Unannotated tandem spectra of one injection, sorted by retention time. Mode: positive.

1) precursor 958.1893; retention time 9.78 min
{"mz": [958.1907,936.6400,447.2946,679.4572,226.9494,621.4248,505.3400,911.6270,853.5874,795.5432,389.2600,737.5085,563.3798,949.6711,937.6400,302.2083,273.1839,233.1724,937.1220,955.6396,117.0886,955.7081,796.5499,956.2161,622.4224,910.6240,564.3802,854.5946], "I": [100,26,18,17,16,16,15,14,13,13,12,12,12,10,10,10,9,8,7,7,7,7,7,7,7,6,6,6]}

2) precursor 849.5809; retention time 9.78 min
{"mz": [849.5743,826.5676,226.9548,158.9645,847.0970,847.9249,807.9997,845.5710,805.5220,827.0804,846.0704,847.2601,846.6860,847.5853,848.0671,847.6983,371.2316,796.8224,798.5518,846.9139,216.9213,495.2957,733.8956,798.1086,846.3459,645.9879,663.1396,828.3522], "I": [100,19,14,14,10,9,9,9,8,8,7,6,6,6,5,5,5,5,5,5,4,4,4,4,4,4,4,4]}

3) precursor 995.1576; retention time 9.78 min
{"mz": [961.1707,960.6703,961.6753,959.6469,962.1736,960.1337,226.9520,995.1697,962.6704,960.9863,990.7018,959.7115,337.1043,158.9659,362.9294,960.3595,937.9688,524.8582,960.9017,379.9185,200.9589,961.5534,338.1057,960.2806,960.4606,796.8534,430.9164,953.6274], "I": [100,90,62,25,20,16,14,11,8,6,6,5,4,4,4,3,3,3,3,2,2,2,2,2,2,2,2,2]}

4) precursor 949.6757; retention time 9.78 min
{"mz": [946.1440,945.6393,946.6438,175.1313,226.9521,947.1572,621.4172,117.0900,233.1739,215.1432,911.6525,302.2108,563.3839,506.3388,235.1516,337.1054,273.1871,264.1821,81.0332,912.6312,101.0934,795.5663,244.1692,945.5748,244.1359,389.7800,853.5388,447.2917], "I": [100,69,48,29,27,25,22,20,20,19,16,16,16,15,14,13,13,12,12,11,11,11,11,10,10,10,10,10]}

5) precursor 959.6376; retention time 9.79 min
{"mz": [959.6420,957.1759,936.6336,957.6606,226.9509,87.0441,937.1393,505.3356,621.4152,737.5054,679.4713,389.2583,447.2921,930.6193,853.5746,938.6277,937.6434,796.5543,563.3816,956.2247,795.5638,117.0918,329.1945,680.4520,957.7667,938.1389,955.6704,622.4313], "I": [100,10,9,8,7,6,6,6,6,6,5,4,4,4,4,4,4,3,3,3,3,3,2,2,2,2,2,2]}

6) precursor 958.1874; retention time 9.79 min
{"mz": [958.1876,679.4639,937.1497,936.6463,621.4232,563.3871,795.5442,505.3291,226.9485,87.0431,911.6399,738.5043,937.6400,853.5938,447.2922,622.4319,793.5201,796.5598,389.2583,680.4663,331.2089,737.5125,506.3415,681.4757,261.1666,213.1098,854.5958,936.4911], "I": [100,53,41,32,27,23,22,21,18,16,15,15,14,14,14,14,13,11,11,11,10,10,10,10,10,9,9,9]}

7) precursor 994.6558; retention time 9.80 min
{"mz": [960.6636,961.1700,961.6757,959.6431,226.9518,962.1710,960.1437,990.6996,991.1806,962.6684,90.9763,963.1731,990.1832,972.6824,692.8276,960.5143,430.9091,961.7576,961.5289,351.0540,959.5671,158.9551,272.1515,960.3947,352.7995,961.0349,863.9109,320.8648], "I": [100,94,64,15,15,12,10,7,5,5,4,4,4,4,3,3,3,3,3,3,3,3,3,3,3,2,2,2]}

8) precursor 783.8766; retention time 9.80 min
{"mz": [783.8752,226.9520,158.9661,430.9121,781.8900,362.9218,90.9762,780.5137,762.5236,781.8404,781.5115,505.3353,781.7788,764.5171,754.5740,779.0204,234.1046,138.9762,779.6927,173.1669,583.8947,214.1173,162.9978,779.2755,768.8708,778.9007,575.4005,750.0521], "I": [100,16,12,12,8,7,7,7,7,7,6,5,5,5,5,5,4,4,4,4,4,4,4,4,4,4,4,4]}

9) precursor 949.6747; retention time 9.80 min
{"mz": [946.1472,945.6457,946.6371,226.9511,186.1246,389.2710,947.1611,175.1340,505.3437,563.3726,117.0891,545.3654,737.5003,621.4112,447.3075,293.2000,795.5320,302.7122,911.6348,679.4786,99.0798,854.5767,853.5816,331.2302,622.4180,273.1887,158.9596,83.0841], "I": [100,59,57,48,27,27,26,23,23,22,21,21,20,20,19,18,18,17,17,16,16,15,14,14,14,14,14,13]}

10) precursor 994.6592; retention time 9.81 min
{"mz": [960.6689,961.1660,961.6712,960.1415,959.6461,962.1653,990.1766,226.9526,962.6712,994.6627,337.1046,158.9639,963.1761,692.8325,216.9191,961.5771,991.2299,961.0493,960.0492,936.6484,184.8911,252.8783,368.3426,962.0184,959.5125,420.8797,352.9019,961.3493], "I": [100,86,52,28,26,20,16,13,11,6,6,5,5,4,4,3,3,3,3,3,3,3,3,3,3,3,3,3]}

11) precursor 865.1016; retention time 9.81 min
{"mz": [865.0960,226.9484,841.5836,841.9125,861.5952,860.9307,842.2522,861.2493,863.5757,861.8992,842.5742,158.9649,320.8692,558.8618,216.9208,862.1141,498.9000,157.1199,287.1848,702.8644,863.1360,841.5213,853.6141,862.2582,830.4314,841.1792,784.5335,788.3867], "I": [100,36,25,23,23,16,16,15,12,11,10,8,8,8,7,7,7,6,6,6,6,6,6,6,6,6,5,5]}

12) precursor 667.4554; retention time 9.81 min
{"mz": [648.1098,648.4431,648.7740,667.4530,226.9497,649.1117,158.9630,362.9239,430.9121,647.4210,647.7706,649.4382,90.9780,648.3714,607.6337,651.4265,647.9085,664.4780,664.7951,216.9273,665.5927,647.0472,155.0670,648.5746], "I": [100,92,53,46,35,23,14,11,6,6,5,5,5,4,4,4,4,4,4,3,3,3,3,3]}

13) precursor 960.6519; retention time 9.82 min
{"mz": [960.6661,958.6935,958.1896,957.6740,937.1384,936.6448,957.1674,563.3795,621.4188,87.0430,853.5814,937.6429,795.5472,931.1217,226.9487,505.3288,931.6362], "I": [100,5,4,2,2,1,1,1,1,1,1,1,1,1,1,1,1]}

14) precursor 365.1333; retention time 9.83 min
{"mz": [365.1346,226.9499,158.9628,90.9759,363.2471,243.1003,227.9583,184.8905,363.1748,230.9890,325.1351,346.3748,125.8340,173.1250,163.0009,243.0808,91.1267,222.0835,256.1638,263.0907,293.3198,92.9820,228.9160,321.1379,349.3154], "I": [100,17,14,13,2,2,2,2,1,1,1,1,1,1,1,1,1,1,1,1,1,1,1,1,1]}

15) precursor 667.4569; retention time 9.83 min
{"mz": [648.1078,648.4437,667.4520,226.9521,648.7811,158.9629,362.9273,649.1100,647.7667,430.9186,649.4484,647.6324,430.9871,647.4089,115.0756,649.7790,665.4025,665.4780,648.7009,417.2593,176.1421,140.0127,311.1890], "I": [100,91,83,56,31,30,28,28,11,10,10,6,5,5,5,5,5,5,5,5,5,5,4]}

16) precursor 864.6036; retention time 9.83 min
{"mz": [864.6013,860.9190,841.9156,226.9491,842.2396,841.5811,861.2542,860.5905,362.9257,861.5980,860.2491,158.9592,862.6472,842.5806,556.8593,216.9238,842.9113,388.8452,252.8798,352.8955,264.1919,861.1658,581.4257,682.9990,802.3004,227.9593,216.8858,200.1153], "I": [100,44,37,36,28,23,22,20,16,15,14,14,13,10,9,8,7,7,6,5,5,5,5,5,5,5,5,4]}

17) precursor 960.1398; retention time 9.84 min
{"mz": [960.1441,958.1843,937.1394,936.6449,957.1699,957.6619,737.4971,937.6422,175.1317,795.5396,226.9516,447.2983,87.0430,958.0046,621.4210,389.2541,853.5834,677.4425,956.9844,371.2383,958.5676,907.5958,505.3289,738.4994,930.6152,679.4662,911.6182,957.3114], "I": [100,11,7,6,6,5,3,3,2,2,2,2,2,2,2,1,1,1,1,1,1,1,1,1,1,1,1,1]}

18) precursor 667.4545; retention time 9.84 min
{"mz": [667.4529,648.1056,648.4432,648.7772,226.9518,158.9638,362.9229,430.9148,649.1149,664.4620,431.9151,647.7640,665.9539,665.4725,468.3102,648.2820,649.4357,590.0928,664.1971,294.9303,505.3396,389.2632,650.1368], "I": [100,54,51,34,29,15,11,10,7,4,3,3,3,3,3,3,3,3,2,2,2,2,2]}

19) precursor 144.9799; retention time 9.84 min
{"mz": [121.9655,144.9817,131.9614,123.9636,122.9708], "I": [100,29,11,2,1]}

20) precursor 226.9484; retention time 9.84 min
{"mz": [90.9766,158.9633,144.0984,226.9520,167.1459,91.9789,179.9825,196.1110,95.0866,176.9682,143.8304], "I": [100,52,5,4,2,2,2,2,2,2,1]}

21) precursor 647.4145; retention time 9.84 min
{"mz": [337.1030,505.3365,305.8767,563.3812,267.1783,331.2213,621.4146,215.1453,447.2930,429.2840,383.2599,632.4254,226.9476,409.2689,496.8321,503.3193,438.2854,561.3617,389.2448,186.1231,273.1842], "I": [100,54,52,44,36,35,33,31,30,28,27,26,25,24,24,24,23,23,23,22,22]}

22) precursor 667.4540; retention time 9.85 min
{"mz": [667.4543,648.1057,648.4425,226.9523,648.7721,362.9248,665.9487,430.9094,158.9627,649.1157,647.4299,647.7529,101.0705,651.4310,665.4803,665.3497,90.9759,132.9856,648.3693,311.3012,337.1119,665.3088,305.8659,227.9552], "I": [100,33,29,19,16,8,7,6,6,6,4,3,3,3,2,2,2,2,2,2,2,2,2,2]}

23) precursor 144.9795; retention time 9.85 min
{"mz": [121.9654,144.9819,131.9616,123.9675,122.9694], "I": [100,19,11,3,2]}

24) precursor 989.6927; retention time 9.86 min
{"mz": [989.6891,960.6607,961.1521,960.1362,959.6436,226.9510,216.9196,987.1962,961.6460,90.9757,937.1456,362.9211,965.6541,986.6888,962.1677,243.9385,117.0904,447.3271,158.9642,961.7064,217.9043,420.8870,937.6619,909.8246,987.2457,987.8111,985.9650,988.1226], "I": [100,33,24,18,18,9,7,5,5,5,4,4,4,4,4,3,3,3,3,3,3,3,3,3,3,3,3,3]}

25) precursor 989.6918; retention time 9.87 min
{"mz": [989.6884,960.6626,961.1760,960.1430,959.6487,226.9505,961.6609,987.2095,987.7044,986.6677,158.9618,961.0972,793.5284,770.8512,986.7223,291.0145,902.5967,430.9138,621.4146,851.5647,538.9508,986.2222,216.9240,505.2130,349.8217,931.2988,257.1388,935.4543], "I": [100,22,19,16,14,11,9,8,5,4,3,3,3,3,3,3,3,3,2,2,2,2,2,2,2,2,2,2]}

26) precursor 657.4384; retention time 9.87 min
{"mz": [657.4409,420.8893,226.9509,101.0956,655.4303,286.8691,452.8365,653.7717,158.9620,447.2857,642.7669,654.9330,387.2303,636.9348,162.9966,379.2187,391.7903,422.8761,247.8336,267.1784,642.1031,184.9787,218.9210,81.0314,216.9250,253.9736,343.8889,438.2849], "I": [100,14,12,9,8,8,8,8,8,8,8,8,7,7,6,6,6,6,5,5,5,5,5,5,5,5,5,5]}

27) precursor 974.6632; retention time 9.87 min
{"mz": [974.6627,226.9499,362.9274,951.6540,702.8729,952.1788,430.9140,972.6804,158.9624,972.1988,566.8906,294.9366,184.8925,838.8655,157.1376,634.8724,952.6622,894.6406,703.5447,331.0243,930.1430,369.8948,561.3672,894.4095,737.5413,216.9147,335.1287,775.3016], "I": [100,39,19,12,12,12,11,11,11,9,6,6,5,5,4,4,4,4,4,4,4,4,4,4,4,4,4,4]}

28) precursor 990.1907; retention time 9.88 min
{"mz": [990.1922,988.6743,960.6633,961.1746,960.1469,226.9503,961.6634,988.1975,959.6516,986.6973,987.6953,987.2162,962.1862,719.8710,430.9157,117.0891,960.2421,962.6679,488.8605,549.0054,986.1876,158.9666,227.9574,520.8861,952.6460,960.5745,447.8990,243.9432], "I": [100,41,11,9,8,7,7,7,6,5,5,5,3,2,2,2,2,2,2,2,2,2,2,2,2,2,2,2]}

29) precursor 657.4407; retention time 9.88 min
{"mz": [657.4412,267.1793,380.2439,255.1543,420.8898,352.8961,409.2695,227.8106,158.9635,438.2885,496.8351,467.3162,503.3154,175.1337,447.3025,654.4196,106.9679,466.3025,206.1440,505.3399,637.9204,226.9529,655.4309,247.1675,247.8320,354.8954,655.7819,157.1293], "I": [100,12,11,11,10,10,9,9,8,8,8,7,7,7,7,7,6,6,6,6,6,6,5,5,5,5,5,5]}

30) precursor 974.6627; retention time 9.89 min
{"mz": [974.6653,226.9519,362.9291,430.9138,972.6782,702.8430,566.8840,216.9213,158.9650,294.9301,952.6595,952.1484,970.6558,447.2986,950.0446,567.9180,462.8651,702.8894,361.0142,406.3694,930.6069,972.1818,237.1138,163.0309,172.9776,561.3526,87.0444,945.9509], "I": [100,41,11,8,7,7,7,6,6,5,4,4,4,4,4,4,4,4,4,4,4,4,4,4,3,3,3,3]}

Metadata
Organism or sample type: Homo sapiens
Instrument: maXis
Study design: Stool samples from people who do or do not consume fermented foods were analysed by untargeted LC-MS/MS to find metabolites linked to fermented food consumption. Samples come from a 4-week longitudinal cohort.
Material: feces
Title: Danone fermentation study
